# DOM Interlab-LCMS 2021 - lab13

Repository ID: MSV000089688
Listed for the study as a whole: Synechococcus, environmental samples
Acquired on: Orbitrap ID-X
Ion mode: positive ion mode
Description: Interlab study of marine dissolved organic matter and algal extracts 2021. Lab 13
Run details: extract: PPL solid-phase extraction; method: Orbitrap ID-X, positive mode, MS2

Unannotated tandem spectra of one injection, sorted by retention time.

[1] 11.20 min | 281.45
93.16=79
95.18=74
109.21=58
119.20=76
121.22=65
133.23=82
147.26=58
151.23=59
175.32=210
221.37=353
249.40=999
263.46=75
281.45=96
281.57=459

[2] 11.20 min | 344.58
81.15=99
83.17=123
95.18=139
100.21=142
121.22=111
135.25=110
241.40=98
249.43=393
259.43=222
277.45=962
278.46=120
295.48=999
296.49=168
344.69=114

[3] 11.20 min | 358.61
95.18=194
109.21=266
121.22=178
133.23=198
149.24=442
173.54=178
245.43=196
249.43=223
263.46=566
273.46=265
291.48=999
309.51=509
323.54=191
341.57=207

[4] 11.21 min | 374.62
109.21=261
133.23=272
145.24=267
165.22=309
179.28=282
247.41=278
265.44=260
275.44=999
293.46=683
307.49=903
325.52=352
357.56=269
374.57=268
374.68=265

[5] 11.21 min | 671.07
81.15=97
85.11=131
121.22=138
135.25=141
145.19=120
163.22=110
219.43=404
237.46=800
238.46=121
255.48=148
311.57=844
312.57=160
329.59=999
330.60=213

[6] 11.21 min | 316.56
81.15=476
95.18=446
107.19=220
109.21=452
121.22=703
123.24=254
147.26=212
203.38=931
221.41=999
249.43=468
256.42=318
267.46=567
316.61=689
316.64=390

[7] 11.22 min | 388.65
95.18=286
115.19=276
121.22=298
139.21=999
149.17=633
157.24=796
167.24=987
171.27=512
199.29=243
257.43=325
309.48=347
341.53=448
359.54=400
373.57=286

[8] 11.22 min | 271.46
81.15=70
95.18=103
119.20=196
123.20=95
133.23=122
137.23=81
175.32=450
185.32=86
193.35=300
203.34=210
221.37=999
239.40=181
253.43=227
257.43=133

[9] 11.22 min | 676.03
93.16=26
109.17=28
115.19=26
121.22=25
149.24=28
173.55=154
245.40=26
298.64=25
482.94=31
513.81=142
514.82=36
627.91=31
675.97=79
676.03=999

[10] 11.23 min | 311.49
69.14=496
71.16=349
95.18=407
109.21=502
111.19=690
123.20=524
143.21=546
195.33=520
196.34=999
201.33=562
229.35=396
233.38=428
261.41=696
270.45=859

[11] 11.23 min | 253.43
57.09=381
81.15=232
93.16=219
95.14=227
95.18=277
119.20=255
133.23=270
135.25=202
175.32=400
193.35=204
221.37=544
225.41=438
235.40=450
253.43=999

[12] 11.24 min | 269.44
57.13=132
95.18=88
109.21=230
135.21=129
137.23=101
139.21=134
149.28=148
151.30=122
167.31=113
191.33=109
193.35=104
195.33=999
237.38=102
269.44=194

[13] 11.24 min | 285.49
57.09=157
81.15=128
93.16=114
95.14=150
95.18=150
109.21=119
133.23=127
135.25=129
189.35=192
195.33=363
225.41=345
235.40=685
253.43=999
269.44=286

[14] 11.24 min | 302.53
57.09=81
81.15=29
93.16=25
95.14=28
95.18=47
119.20=26
133.23=27
135.25=82
189.35=80
225.41=317
235.40=136
253.43=999
254.44=60
302.58=31

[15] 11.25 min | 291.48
95.14=336
95.18=200
109.17=336
123.20=269
137.23=177
171.29=201
199.31=222
217.34=334
231.37=324
259.39=329
273.46=528
291.45=344
291.48=999
291.58=232

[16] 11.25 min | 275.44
81.15=166
119.20=283
145.24=163
149.21=375
173.27=155
173.30=154
197.33=181
201.33=190
215.36=321
217.34=153
243.38=489
275.44=999
275.47=319
275.55=464

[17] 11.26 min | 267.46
67.12=241
81.15=310
93.16=255
95.18=367
107.19=297
109.21=430
119.20=317
121.22=295
133.23=324
137.23=262
189.35=330
235.37=234
235.40=999
267.46=433

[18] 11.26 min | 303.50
69.14=165
81.15=151
95.18=165
119.20=110
173.54=172
226.41=301
236.41=157
243.38=142
253.43=126
254.43=999
257.42=127
271.40=126
303.46=168
303.50=413

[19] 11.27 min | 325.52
81.15=289
95.18=458
107.19=315
109.21=637
119.20=330
121.22=301
153.21=516
167.24=701
195.33=999
223.35=385
269.40=742
275.44=584
275.47=377
325.52=340

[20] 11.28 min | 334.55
69.14=673
83.17=460
111.19=768
125.18=244
129.22=999
143.21=692
143.25=351
157.24=724
165.22=263
166.22=255
175.27=790
189.30=572
193.31=213
293.46=175

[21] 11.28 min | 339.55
95.18=245
119.20=273
121.22=482
123.20=318
131.22=419
211.36=254
229.39=282
257.41=402
261.44=347
275.44=875
279.47=327
289.47=999
307.49=642
339.51=372

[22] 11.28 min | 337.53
81.15=276
95.18=232
109.17=271
109.21=252
123.20=326
173.54=657
249.40=212
259.43=455
277.45=343
287.45=999
305.48=965
319.54=164
337.53=436
337.57=354

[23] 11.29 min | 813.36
95.18=42
109.21=41
173.54=41
173.55=179
239.47=82
257.50=25
313.56=40
313.58=999
314.59=256
465.71=44
539.82=173
540.83=55
552.05=426
553.06=223

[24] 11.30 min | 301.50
95.18=88
97.16=91
107.19=65
113.17=67
149.28=80
167.31=487
173.30=65
201.33=90
209.36=109
219.36=110
237.38=251
253.43=91
255.41=999
301.59=102

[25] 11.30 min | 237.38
79.13=252
81.15=368
83.13=292
93.16=268
95.18=534
97.16=432
107.19=390
125.18=670
167.31=557
173.54=258
177.30=277
201.33=302
219.36=413
237.38=999

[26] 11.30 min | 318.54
107.19=64
167.31=154
168.31=296
210.37=86
220.36=87
237.38=83
238.39=472
255.41=200
256.42=999
259.43=61
270.45=336
279.37=210
287.45=70
288.48=147

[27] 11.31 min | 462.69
69.10=999
107.19=56
153.19=102
155.22=341
173.27=150
367.55=53
385.58=55
395.58=58
413.60=80
427.63=51
427.67=54
445.66=109
445.70=78
462.71=79

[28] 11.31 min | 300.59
57.13=73
58.12=146
95.18=87
104.17=213
149.28=77
167.31=376
173.30=75
201.33=74
209.36=90
219.36=102
237.38=381
255.41=619
300.59=999
300.65=188

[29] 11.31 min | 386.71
81.15=49
95.18=59
99.14=999
107.19=50
109.21=84
121.22=57
143.25=54
287.45=48
319.51=60
327.48=51
337.54=69
351.57=50
386.62=61
386.71=392

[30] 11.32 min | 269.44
81.15=149
95.18=197
109.21=144
119.20=173
133.23=164
161.29=124
173.54=110
175.32=434
193.35=563
203.34=251
221.37=999
239.40=154
253.43=314
257.43=224

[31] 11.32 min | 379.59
95.18=98
119.20=76
173.54=80
287.45=82
301.48=91
303.46=99
331.48=108
331.52=75
345.55=76
347.53=125
363.58=81
379.59=999
379.62=226
379.75=199

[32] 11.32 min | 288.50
95.18=100
106.19=102
119.20=125
175.32=338
193.35=517
203.34=172
221.37=999
229.35=104
239.40=168
253.43=650
257.43=206
271.46=132
288.55=199
288.58=556

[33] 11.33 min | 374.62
94.16=103
95.18=48
137.23=42
165.25=66
237.42=96
247.41=62
265.44=491
266.45=82
275.44=88
293.47=999
294.47=171
307.49=100
325.52=100
374.71=152

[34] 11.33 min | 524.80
95.18=399
119.20=348
121.22=377
145.24=389
173.55=999
327.58=847
443.68=340
457.68=702
458.68=351
475.70=826
489.73=517
489.77=516
507.76=564
524.84=410

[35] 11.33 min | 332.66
81.15=188
91.14=390
95.18=754
109.21=614
111.19=170
113.21=299
119.20=649
129.22=233
165.22=689
237.42=277
283.47=198
301.44=185
332.64=180
332.66=999

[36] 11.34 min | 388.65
95.18=121
121.22=222
167.27=122
201.36=118
225.39=142
243.42=226
261.44=999
262.45=162
275.47=287
289.47=308
307.49=712
308.50=150
321.52=174
339.55=381

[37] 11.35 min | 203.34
55.11=57
79.13=71
81.15=264
83.13=211
119.20=57
121.22=110
133.23=57
147.23=112
161.26=203
170.28=48
173.54=64
185.32=45
203.31=45
203.34=999

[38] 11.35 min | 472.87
88.16=51
95.18=42
107.19=61
109.21=49
121.22=42
163.27=42
173.54=93
229.37=368
270.55=550
271.55=70
423.62=52
455.69=52
472.71=121
472.87=999

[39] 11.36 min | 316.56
81.15=62
95.18=82
109.21=74
111.15=66
111.19=71
115.19=61
121.22=58
135.25=53
203.38=145
239.44=105
249.43=69
267.46=999
268.46=81
316.61=676

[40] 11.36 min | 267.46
81.15=208
93.16=152
95.18=287
107.19=127
109.21=143
119.20=125
121.22=150
123.17=156
133.23=161
137.23=158
147.26=145
235.40=284
239.44=216
267.46=999

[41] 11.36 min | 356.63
81.15=245
95.18=264
133.23=137
140.25=331
158.27=999
173.54=170
176.30=531
289.47=159
289.50=166
307.50=290
307.53=158
338.61=219
356.63=440
356.71=152

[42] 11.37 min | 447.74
81.15=66
95.18=58
121.22=56
137.18=999
399.58=58
413.64=75
415.68=278
416.69=63
429.65=55
431.63=59
431.67=93
447.64=147
447.68=184
447.74=401

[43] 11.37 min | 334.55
111.15=439
115.19=999
125.22=221
129.18=210
129.22=247
133.23=277
143.21=323
147.26=223
161.24=262
173.54=206
179.28=231
193.31=392
211.34=207
303.48=474

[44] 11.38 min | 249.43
85.04=214
95.18=147
107.19=151
133.23=163
147.26=136
163.31=150
173.30=133
173.54=129
189.31=129
189.35=160
203.38=168
213.37=327
231.40=236
249.43=999

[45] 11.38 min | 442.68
109.21=214
121.22=266
173.54=313
199.33=204
270.55=487
333.50=306
361.52=215
375.55=334
375.59=224
393.58=557
393.62=311
401.59=231
442.66=321
442.83=999

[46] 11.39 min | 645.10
87.13=63
117.21=40
145.23=999
146.23=53
146.85=22
175.31=25
203.33=67
628.06=22
645.10=110

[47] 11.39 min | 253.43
57.13=298
85.15=222
95.18=263
119.20=555
133.23=327
137.23=339
165.25=327
175.32=851
198.28=243
203.34=266
221.37=999
225.41=250
235.40=244
253.43=542

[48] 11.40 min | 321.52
89.15=130
107.19=102
109.21=97
119.20=90
121.18=127
163.24=172
191.30=113
205.33=999
219.36=117
261.44=123
271.44=158
289.47=593
321.49=93
321.52=526

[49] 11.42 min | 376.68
67.12=206
81.15=178
95.18=184
97.20=144
109.21=499
125.22=198
155.26=462
173.29=999
187.32=723
203.33=249
277.49=384
309.55=215
327.48=136
345.51=148

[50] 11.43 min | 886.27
153.21=72
156.95=73
173.54=999
188.83=73
193.74=70
198.97=75
206.81=72
241.36=76
302.12=78
465.61=92
793.49=86
869.29=115
886.25=97
886.35=142

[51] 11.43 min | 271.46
81.15=114
93.16=131
95.18=195
109.21=145
119.20=242
123.20=103
133.23=115
137.23=152
175.32=468
185.32=150
193.35=288
203.34=162
221.37=323
257.43=999

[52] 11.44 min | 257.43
81.15=232
93.16=219
95.18=352
109.21=245
119.20=437
133.23=227
137.23=229
175.32=779
185.32=233
193.35=463
203.34=235
221.37=411
239.40=350
257.43=999

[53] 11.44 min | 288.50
81.15=69
95.18=119
109.21=73
119.20=89
133.23=68
143.21=74
175.32=296
193.35=205
203.34=82
221.37=331
239.40=69
253.43=114
257.43=999
288.58=168

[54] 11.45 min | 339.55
81.15=165
95.14=215
95.18=204
107.19=186
109.21=195
121.22=167
123.20=161
137.23=489
233.38=240
265.44=195
275.44=879
279.47=650
289.47=323
307.49=999

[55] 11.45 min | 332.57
81.15=100
91.14=341
95.18=67
109.21=67
121.22=52
139.21=89
187.33=218
205.36=259
237.42=298
238.42=43
240.51=264
251.41=64
283.47=69
332.66=999

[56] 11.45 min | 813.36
95.18=52
109.21=48
173.54=44
173.55=27
239.47=76
313.58=999
314.59=266
465.71=45
539.82=149
540.83=54
552.05=402
553.05=268

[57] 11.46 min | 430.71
107.16=171
121.22=163
167.24=303
233.38=154
289.47=199
331.52=999
349.55=196
363.58=723
364.58=164
381.61=180
412.66=155
413.64=162
430.65=164
430.69=186

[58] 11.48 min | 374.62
95.14=55
123.20=57
233.38=155
247.41=74
251.41=62
265.44=342
266.45=56
275.44=999
276.44=162
293.47=135
307.49=586
308.50=119
325.52=88
339.55=103

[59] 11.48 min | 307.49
81.15=181
95.18=180
119.20=105
121.22=123
131.22=107
145.24=124
229.39=105
233.38=289
247.41=295
275.44=999
275.47=121
289.47=188
307.49=551
307.53=169

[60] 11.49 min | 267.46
57.09=161
81.15=287
93.16=161
95.18=312
107.19=154
109.21=166
121.22=155
133.23=219
147.26=154
189.35=211
207.38=172
235.40=665
239.44=192
267.46=999
